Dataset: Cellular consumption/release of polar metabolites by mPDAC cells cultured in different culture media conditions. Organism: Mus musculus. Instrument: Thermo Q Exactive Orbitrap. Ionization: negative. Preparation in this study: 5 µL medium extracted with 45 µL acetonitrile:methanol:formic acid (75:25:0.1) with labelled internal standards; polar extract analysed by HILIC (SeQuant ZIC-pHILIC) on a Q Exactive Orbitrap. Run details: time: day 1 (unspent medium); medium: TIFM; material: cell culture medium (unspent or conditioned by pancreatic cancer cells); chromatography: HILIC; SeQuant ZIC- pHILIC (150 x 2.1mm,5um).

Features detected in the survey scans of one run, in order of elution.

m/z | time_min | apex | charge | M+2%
200.025 | 10.26 | 4.9e4 | - | -
185.024 | 10.26 | 3.9e4 | - | -
242.105 | 10.26 | 3.5e4 | - | -
109.050 | 10.26 | 3.5e4 | - | -
411.093 | 10.26 | 3.1e4 | - | -
201.115 | 10.26 | 2.9e4 | - | -
159.068 | 10.26 | 2.8e4 | - | -
164.037 | 10.26 | 2.5e4 | - | -
77.970 | 10.26 | 2.3e4 | - | -
150.024 | 10.28 | 1.5e5 | - | -
208.085 | 10.28 | 1.2e5 | - | -
106.043 | 10.28 | 1.0e5 | - | -
354.084 | 10.28 | 7.9e4 | - | -
290.140 | 10.28 | 7.1e4 | - | -
334.102 | 10.28 | 4.8e4 | - | -
362.931 | 10.28 | 4.8e4 | - | -
381.103 | 10.28 | 4.5e4 | - | -
268.097 | 10.28 | 4.0e4 | - | -
122.026 | 10.28 | 2.6e4 | - | -
266.942 | 10.30 | 2.6e5 | - | -
219.067 | 10.30 | 1.6e5 | - | -
317.098 | 10.30 | 1.5e5 | - | -
397.992 | 10.30 | 9.9e4 | - | -
284.953 | 10.30 | 9.2e4 | - | -
216.030 | 10.30 | 8.0e4 | - | -
219.040 | 10.30 | 7.5e4 | - | -
107.042 | 10.30 | 5.0e4 | - | -
151.057 | 10.32 | 2.0e5 | - | -
326.112 | 10.32 | 1.9e5 | - | -
291.051 | 10.32 | 1.3e5 | - | -
151.054 | 10.32 | 1.0e5 | - | -
331.129 | 10.32 | 8.8e4 | - | -
271.062 | 10.32 | 8.5e4 | - | -
141.276 | 10.32 | 5.8e4 | - | -
129.057 | 10.32 | 5.5e4 | - | -
175.063 | 10.32 | 4.3e4 | - | -
293.045 | 10.32 | 4.2e4 | - | -
80.917 | 10.32 | 3.4e4 | - | -
287.176 | 10.32 | 3.3e4 | - | -
146.039 | 10.34 | 1.9e5 | - | -
146.021 | 10.34 | 1.1e5 | - | -
159.476 | 10.34 | 1.0e5 | - | -
146.067 | 10.34 | 9.8e4 | - | -
146.070 | 10.34 | 8.0e4 | - | -
192.244 | 10.34 | 4.7e4 | - | -
216.295 | 10.34 | 4.4e4 | - | -
78.036 | 10.34 | 4.2e4 | - | -
91.041 | 10.34 | 3.7e4 | - | -
159.471 | 10.34 | 3.7e4 | - | -
224.248 | 10.34 | 3.6e4 | - | -
125.901 | 10.34 | 3.5e4 | - | -
75.022 | 10.34 | 3.2e4 | - | -
127.898 | 10.34 | 2.7e4 | - | -
82.637 | 10.34 | 2.7e4 | - | -
123.903 | 10.36 | 1.5e5 | - | -
637.913 | 10.36 | 9.2e4 | - | -
159.418 | 10.36 | 6.2e4 | - | -
465.160 | 10.36 | 5.6e4 | - | -
92.470 | 10.36 | 5.0e4 | - | -
276.079 | 10.36 | 4.8e4 | - | -
250.079 | 10.36 | 4.8e4 | - | -
94.973 | 10.36 | 4.6e4 | - | -
140.073 | 10.36 | 4.3e4 | - | -
256.743 | 10.36 | 4.1e4 | - | -
469.732 | 10.36 | 4.1e4 | - | -
97.521 | 10.36 | 4.0e4 | - | -
608.044 | 10.36 | 3.9e4 | - | -
411.495 | 10.36 | 3.8e4 | - | -
109.795 | 10.36 | 3.8e4 | - | -
149.316 | 10.36 | 3.8e4 | - | -
152.004 | 10.36 | 3.7e4 | - | -
506.354 | 10.36 | 3.7e4 | - | -
87.046 | 10.36 | 3.6e4 | - | -
75.477 | 10.36 | 3.4e4 | - | -
176.458 | 10.36 | 3.4e4 | - | -
113.226 | 10.36 | 3.3e4 | - | -
89.206 | 10.36 | 3.2e4 | - | -
117.436 | 10.36 | 3.1e4 | - | -
130.846 | 10.36 | 3.1e4 | - | -
94.773 | 10.36 | 3.0e4 | - | -
88.799 | 10.36 | 3.0e4 | - | -
74.844 | 10.36 | 2.4e4 | - | -
147.044 | 10.38 | 2.6e5 | - | -
168.029 | 10.38 | 2.5e5 | - | -
205.037 | 10.38 | 9.7e4 | - | -
152.013 | 10.38 | 7.1e4 | - | -
226.096 | 10.38 | 7.0e4 | - | -
662.390 | 10.38 | 6.4e4 | - | -
167.037 | 10.38 | 6.2e4 | - | -
119.312 | 10.38 | 4.9e4 | - | -
503.167 | 10.38 | 4.4e4 | - | -
166.958 | 10.38 | 4.3e4 | - | -
586.757 | 10.38 | 4.2e4 | - | -
211.733 | 10.38 | 4.0e4 | - | -
469.741 | 10.38 | 4.0e4 | - | -
165.602 | 10.38 | 3.9e4 | - | -
173.091 | 10.38 | 3.8e4 | - | -
82.274 | 10.38 | 3.7e4 | - | -
88.774 | 10.38 | 3.4e4 | - | -
80.141 | 10.38 | 3.4e4 | - | -
133.802 | 10.38 | 3.3e4 | - | -
152.924 | 10.38 | 3.3e4 | - | -
252.864 | 10.38 | 3.2e4 | - | -
104.414 | 10.38 | 3.2e4 | - | -
119.946 | 10.38 | 3.1e4 | - | -
126.591 | 10.38 | 2.9e4 | - | -
105.986 | 10.38 | 2.8e4 | - | -
78.090 | 10.38 | 2.8e4 | - | -
98.779 | 10.38 | 2.7e4 | - | -
93.007 | 10.38 | 2.7e4 | - | -
115.603 | 10.38 | 2.6e4 | - | -
90.447 | 10.38 | 2.5e4 | - | -
73.602 | 10.38 | 2.4e4 | - | -
152.061 | 10.40 | 1.6e5 | - | -
329.115 | 10.40 | 1.5e5 | - | -
159.479 | 10.40 | 1.3e5 | - | -
122.986 | 10.40 | 1.2e5 | - | -
637.900 | 10.40 | 9.3e4 | - | -
865.169 | 10.40 | 7.7e4 | - | -
141.277 | 10.40 | 7.7e4 | - | -
541.273 | 10.40 | 5.2e4 | - | -
250.851 | 10.40 | 5.0e4 | - | -
205.875 | 10.40 | 4.6e4 | - | -
224.233 | 10.40 | 4.2e4 | - | -
668.585 | 10.40 | 4.0e4 | - | -
124.301 | 10.40 | 3.7e4 | - | -
168.752 | 10.40 | 3.7e4 | - | -
108.137 | 10.40 | 3.7e4 | - | -
85.200 | 10.40 | 3.7e4 | - | -
227.529 | 10.40 | 3.6e4 | - | -
197.527 | 10.40 | 3.5e4 | - | -
360.118 | 10.40 | 3.5e4 | - | -
638.232 | 10.40 | 3.5e4 | - | -
264.923 | 10.40 | 3.4e4 | - | -
86.409 | 10.40 | 3.1e4 | - | -
70.628 | 10.40 | 3.0e4 | - | -
71.795 | 10.40 | 3.0e4 | - | -
81.553 | 10.40 | 2.9e4 | - | -
99.418 | 10.40 | 2.9e4 | - | -
74.209 | 10.40 | 2.8e4 | - | -
96.133 | 10.40 | 2.8e4 | - | -
74.210 | 10.40 | 2.8e4 | - | -
113.813 | 10.40 | 2.8e4 | - | -
193.542 | 10.40 | 2.7e4 | - | -
88.769 | 10.40 | 2.7e4 | - | -
74.228 | 10.40 | 2.6e4 | - | -
151.070 | 10.42 | 2.6e5 | - | -
334.131 | 10.42 | 9.8e4 | - | -
106.070 | 10.42 | 9.7e4 | - | -
175.039 | 10.42 | 8.9e4 | - | -
156.031 | 10.42 | 8.4e4 | - | -
464.149 | 10.42 | 6.3e4 | - | -
128.692 | 10.42 | 4.7e4 | - | -
350.358 | 10.42 | 4.4e4 | - | -
151.089 | 10.42 | 4.4e4 | - | -
94.993 | 10.42 | 4.1e4 | - | -
98.804 | 10.42 | 4.0e4 | - | -
137.971 | 10.42 | 4.0e4 | - | -
184.705 | 10.42 | 4.0e4 | - | -
115.968 | 10.42 | 3.9e4 | - | -
158.589 | 10.42 | 3.9e4 | - | -
167.013 | 10.42 | 3.8e4 | - | -
206.119 | 10.42 | 3.7e4 | - | -
484.931 | 10.42 | 3.4e4 | - | -
179.107 | 10.42 | 3.0e4 | - | -
85.198 | 10.42 | 2.9e4 | - | -
74.216 | 10.42 | 2.6e4 | - | -
315.083 | 10.44 | 2.0e5 | - | -
320.100 | 10.44 | 1.9e5 | - | -
151.072 | 10.44 | 1.5e5 | - | -
173.046 | 10.44 | 1.4e5 | - | -
146.027 | 10.44 | 1.2e5 | - | -
146.062 | 10.44 | 1.1e5 | - | -
146.058 | 10.44 | 9.0e4 | - | -
151.054 | 10.44 | 8.7e4 | - | -
116.047 | 10.44 | 7.9e4 | - | -
326.161 | 10.44 | 7.5e4 | - | -
151.079 | 10.44 | 7.2e4 | - | -
154.052 | 10.44 | 7.1e4 | - | -
188.420 | 10.44 | 6.8e4 | - | -
334.965 | 10.44 | 6.6e4 | - | -
271.320 | 10.44 | 6.4e4 | - | -
132.869 | 10.44 | 5.4e4 | - | -
294.403 | 10.44 | 5.0e4 | - | -
151.091 | 10.44 | 4.6e4 | - | -
384.523 | 10.44 | 4.5e4 | - | -
73.030 | 10.44 | 3.2e4 | - | -
115.975 | 10.44 | 3.0e4 | - | -
93.664 | 10.44 | 2.4e4 | - | -
193.047 | 10.46 | 1.5e5 | - | -
321.144 | 10.46 | 1.5e5 | - | -
136.100 | 10.46 | 1.4e5 | - | -
269.129 | 10.46 | 1.4e5 | - | -
303.135 | 10.46 | 8.8e4 | - | -
115.004 | 10.46 | 7.7e4 | - | -
662.405 | 10.46 | 6.8e4 | - | -
327.165 | 10.46 | 6.2e4 | - | -
342.082 | 10.46 | 4.4e4 | - | -
301.902 | 10.46 | 3.6e4 | - | -
94.774 | 10.46 | 3.5e4 | - | -
